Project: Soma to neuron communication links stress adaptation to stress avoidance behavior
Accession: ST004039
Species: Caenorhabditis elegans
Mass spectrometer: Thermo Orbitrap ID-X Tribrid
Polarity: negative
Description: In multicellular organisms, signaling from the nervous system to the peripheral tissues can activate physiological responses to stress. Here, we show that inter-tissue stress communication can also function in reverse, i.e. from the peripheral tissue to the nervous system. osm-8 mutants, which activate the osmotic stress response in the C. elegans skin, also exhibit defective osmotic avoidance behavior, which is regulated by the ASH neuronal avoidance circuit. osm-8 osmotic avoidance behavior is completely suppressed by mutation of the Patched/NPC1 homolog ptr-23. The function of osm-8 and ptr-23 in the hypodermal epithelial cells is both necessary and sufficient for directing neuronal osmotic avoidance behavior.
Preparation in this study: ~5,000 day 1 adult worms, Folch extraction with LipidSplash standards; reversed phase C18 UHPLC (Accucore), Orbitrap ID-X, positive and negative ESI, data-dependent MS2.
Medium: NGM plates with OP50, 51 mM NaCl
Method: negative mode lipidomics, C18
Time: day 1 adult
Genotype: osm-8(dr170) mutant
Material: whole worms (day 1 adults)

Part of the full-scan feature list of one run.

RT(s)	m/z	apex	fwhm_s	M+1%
836	547.239	4.5e4	40	-
836	605.318	4.3e4	32	-
836	430.216	4.3e4	11	-
836	827.516	4.2e4	8	-
836	281.176	4.2e4	35	-
836	367.176	4.2e4	23	-
836	439.306	4.1e4	21	-
836	476.258	3.9e4	43	-
836	416.200	3.9e4	26	-
838	747.554	1.4e5	9	71
838	803.627	1.0e5	11	48
838	849.585	7.7e4	12	-
838	462.242	6.8e4	47	-
838	429.322	5.1e4	24	-
838	483.332	4.9e4	35	-
838	499.291	4.6e4	32	-
838	607.333	4.5e4	26	-
838	577.323	4.5e4	23	-
838	288.117	4.1e4	116	-
839	700.527	1.1e5	11	-
839	914.609	1.0e5	9	-
839	478.237	4.1e4	56	-
839	533.333	3.6e4	24	-
841	790.405	1.5e5	11	50
841	801.564	1.0e5	9	56
841	995.690	6.3e4	6	-
841	270.215	4.9e4	64	-
842	309.134	4.2e4	26	-
842	463.328	3.5e4	18	-
844	812.580	5.2e4	9	-
844	563.307	5.0e4	105	-
844	273.978	4.1e4	14	-
844	575.270	3.9e4	23	-
845	302.165	1.7e5	14	32
845	1008.612	7.2e4	11	73
845	432.232	5.8e4	87	-
845	471.296	5.5e4	23	-
845	459.187	4.8e4	38	-
845	821.565	4.6e4	6	-
845	485.311	4.5e4	11	-
845	425.290	4.4e4	56	-
845	446.247	4.2e4	9	-
847	847.580	1.1e5	11	63
847	830.591	6.9e4	8	-
847	820.562	4.9e4	8	-
847	323.150	4.8e4	40	-
847	455.337	3.7e4	8	-
847	647.328	3.4e4	8	-
848	736.528	7.4e4	12	48
848	738.544	5.7e4	6	-
848	267.160	4.2e4	30	-
848	784.585	3.8e4	11	-
850	724.528	1.9e5	9	-
850	704.523	7.3e4	11	-
850	409.332	3.9e4	12	-
851	838.556	7.9e4	6	-
851	337.236	6.5e4	75	-
851	299.006	3.8e4	18	-
853	848.541	1.0e5	9	-
853	257.212	4.6e4	96	-
853	254.220	4.1e4	145	-
854	832.546	1.5e5	8	50
854	759.553	1.4e5	9	-
854	728.523	5.1e4	8	-
856	597.492	1.5e5	9	47
856	836.612	6.3e4	8	-
856	837.527	4.8e4	6	-
856	503.213	4.3e4	84	-
857	915.641	1.6e5	11	49
857	816.620	1.2e5	11	59
859	621.473	6.4e4	8	-
859	373.259	4.0e4	8	-
859	483.369	3.5e4	20	-
860	798.526	1.7e5	9	38
860	1025.701	8.0e4	6	-
860	914.609	6.4e4	11	-
860	491.213	5.6e4	204	-
860	339.217	3.5e4	8	-
862	785.531	1.8e5	9	44
862	828.575	1.1e5	12	46
862	685.562	6.6e4	6	-
862	481.229	5.4e4	75	-
862	454.193	4.0e4	24	-
864	702.552	1.7e5	6	-
864	675.533	9.8e4	6	-
864	940.624	8.1e4	14	56
864	661.505	7.1e4	12	-
864	317.977	4.8e4	29	-
864	270.252	4.5e4	82	-
865	673.504	1.9e5	8	51
865	896.637	7.7e4	8	39
865	466.310	3.9e4	21	-
867	688.528	1.2e5	9	46
867	305.023	6.7e4	18	-
867	862.557	5.1e4	6	-
867	499.291	3.5e4	12	-
868	313.078	1.0e5	6	-
868	702.495	9.6e4	9	43
868	806.531	5.3e4	6	-
868	452.177	3.9e4	17	-
